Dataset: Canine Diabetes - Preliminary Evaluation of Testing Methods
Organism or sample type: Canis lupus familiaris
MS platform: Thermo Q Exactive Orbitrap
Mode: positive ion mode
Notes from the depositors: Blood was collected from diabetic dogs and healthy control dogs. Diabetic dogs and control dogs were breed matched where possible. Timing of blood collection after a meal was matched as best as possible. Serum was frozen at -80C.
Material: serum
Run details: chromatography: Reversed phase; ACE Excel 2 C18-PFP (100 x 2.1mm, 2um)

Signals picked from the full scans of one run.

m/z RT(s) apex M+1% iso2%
158.1284 104 1.5e5 - -
120.0654 104 1.5e5 - -
146.1173 104 1.4e5 - -
130.0337 104 1.4e5 - -
184.0576 104 1.1e5 - -
160.9720 104 1.0e5 - -
89.0710 106 1.2e5 - -
144.5411 107 4.3e5 - -
309.0258 107 1.3e5 - -
145.0969 107 7.5e4 - -
226.1280 108 8.9e5 10 -
145.0492 108 5.1e5 - -
146.0416 108 4.5e5 - -
258.1078 108 4.4e5 - -
209.1015 108 2.4e5 - -
113.0233 108 2.1e5 - -
165.0544 108 1.7e5 - -
142.0387 108 1.5e5 - -
293.0535 108 1.4e5 - -
197.5543 108 1.3e5 - -
254.1590 108 1.3e5 - -
180.0862 108 1.3e5 - -
156.0653 108 9.6e4 - -
170.0783 108 7.5e4 - -
143.5390 108 7.3e5 - -
84.0443 108 6.6e5 - -
229.9741 108 5.8e5 8 -
123.0259 108 5.4e5 - -
100.0231 108 4.9e5 - -
109.0284 108 4.7e5 - -
111.5311 108 4.6e5 - -
208.0633 108 4.6e5 - -
120.5363 108 4.2e5 - -
190.0818 108 3.8e5 - -
232.0123 108 3.6e5 - -
178.5415 108 3.4e5 - -
214.0017 108 3.4e5 - -
270.9997 108 2.9e5 - -
132.0309 108 2.6e5 - -
125.5285 108 2.5e5 - -
